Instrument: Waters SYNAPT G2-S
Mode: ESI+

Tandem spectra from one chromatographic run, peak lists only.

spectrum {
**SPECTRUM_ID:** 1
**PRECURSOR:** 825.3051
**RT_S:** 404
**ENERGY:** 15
84.0437	69.5
86.0963	86.4
117.0152	70.6
129.1018	87.1
724.8618	78.0
773.6411	86.8
777.7417	63.2
795.2651	89.6
798.3004	58.9
802.4015	72.8
805.1774	66.1
809.1833	94.4
817.0396	100.0
819.1782	69.7
}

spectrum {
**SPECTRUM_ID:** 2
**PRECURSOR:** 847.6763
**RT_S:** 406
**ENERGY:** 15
53.9198	100.0
84.0810	63.1
86.0966	77.5
90.0048	57.4
129.1028	82.9
314.3297	67.5
517.0670	71.8
753.8109	88.4
815.9059	58.6
819.6909	70.8
834.6258	71.1
834.8588	61.8
839.7520	78.4
843.7294	87.9
}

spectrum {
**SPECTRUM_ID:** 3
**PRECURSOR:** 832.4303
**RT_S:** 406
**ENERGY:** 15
740.6486	58.7
747.8936	49.1
748.1027	48.8
748.3060	62.6
748.7331	58.7
754.3149	50.6
773.1387	79.2
773.2682	48.3
779.0345	61.6
793.8430	100.0
799.4086	51.2
816.4971	71.9
823.3008	56.9
824.5415	52.0
}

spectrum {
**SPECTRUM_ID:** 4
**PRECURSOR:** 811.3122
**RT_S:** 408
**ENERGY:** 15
70.0651	51.4
84.0804	60.8
120.0802	58.1
129.1026	100.0
711.5227	50.6
742.5681	42.8
759.6239	58.2
764.5143	48.2
770.5375	43.3
770.6384	47.4
776.8338	66.9
790.6139	48.7
802.5693	47.2
807.1552	55.7
}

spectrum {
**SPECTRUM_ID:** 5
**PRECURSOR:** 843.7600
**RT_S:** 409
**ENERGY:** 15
84.0813	61.5
105.9018	70.6
120.0801	71.5
129.1020	66.0
741.8055	67.7
757.8333	66.0
812.1644	70.7
812.8966	58.8
816.9716	88.4
828.4199	76.9
837.5986	84.7
838.4587	66.9
839.7279	67.2
841.8289	100.0
}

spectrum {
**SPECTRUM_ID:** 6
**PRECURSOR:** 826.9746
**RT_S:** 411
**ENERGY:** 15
84.0802	66.6
86.0969	77.6
120.0803	62.3
712.9636	100.0
735.1862	50.0
736.6937	51.6
783.5870	60.0
784.4003	48.0
790.2124	71.9
792.0946	76.5
799.6536	46.7
812.4232	46.5
814.4492	60.2
822.8091	47.0
}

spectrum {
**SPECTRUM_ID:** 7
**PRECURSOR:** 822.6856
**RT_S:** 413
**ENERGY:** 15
70.0647	61.8
84.0802	51.8
129.0674	48.0
679.5464	84.6
697.6710	56.3
708.9979	53.4
743.0356	52.6
744.3777	48.0
746.2647	82.9
772.3572	56.6
789.2554	95.7
799.1392	84.6
801.9974	100.0
802.3946	62.9
}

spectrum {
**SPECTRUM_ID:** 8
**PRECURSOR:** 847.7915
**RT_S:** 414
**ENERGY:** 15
253.1126	66.8
803.1744	56.8
809.7270	88.4
813.0451	54.6
815.9592	62.2
825.1067	54.4
826.9529	84.5
827.0536	55.3
828.8355	55.7
830.5620	61.6
838.4682	65.9
839.7446	100.0
843.1467	54.6
843.4473	69.4
}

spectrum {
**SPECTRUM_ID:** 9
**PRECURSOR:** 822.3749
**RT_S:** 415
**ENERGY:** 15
84.0808	86.3
129.1028	63.0
226.1168	60.5
649.9655	66.7
765.4743	71.6
776.8270	61.1
783.6392	68.3
800.0717	98.2
803.1183	100.0
805.3276	83.7
805.3478	65.5
806.4196	70.2
807.1389	57.5
809.1633	61.6
}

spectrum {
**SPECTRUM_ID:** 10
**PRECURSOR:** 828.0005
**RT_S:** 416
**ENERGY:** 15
129.1029	43.0
614.3154	37.8
664.3479	44.7
732.0619	53.1
757.3914	72.5
769.3467	100.0
769.8541	36.6
771.1185	49.6
775.6559	55.3
778.4095	47.7
791.2919	37.2
797.2985	36.6
805.5377	43.5
817.7397	36.6
}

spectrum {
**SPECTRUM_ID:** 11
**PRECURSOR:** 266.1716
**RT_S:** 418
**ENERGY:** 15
50.9422	62.3
54.9810	56.1
59.0666	66.4
61.0723	56.2
69.0125	87.9
71.0301	65.5
72.0778	69.4
113.0779	83.0
114.0330	53.6
116.0726	61.9
126.9978	100.0
223.1663	55.1
242.8255	54.0
248.0598	57.0
}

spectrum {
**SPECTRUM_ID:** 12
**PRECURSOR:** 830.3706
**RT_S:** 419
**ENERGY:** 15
105.8796	31.0
129.1026	39.6
295.1717	31.5
500.5291	41.0
609.6497	32.9
708.2791	42.9
719.6687	38.0
754.6901	84.2
771.0943	32.9
790.1438	40.3
801.2921	100.0
807.2300	31.9
815.7726	37.8
821.4257	33.8
}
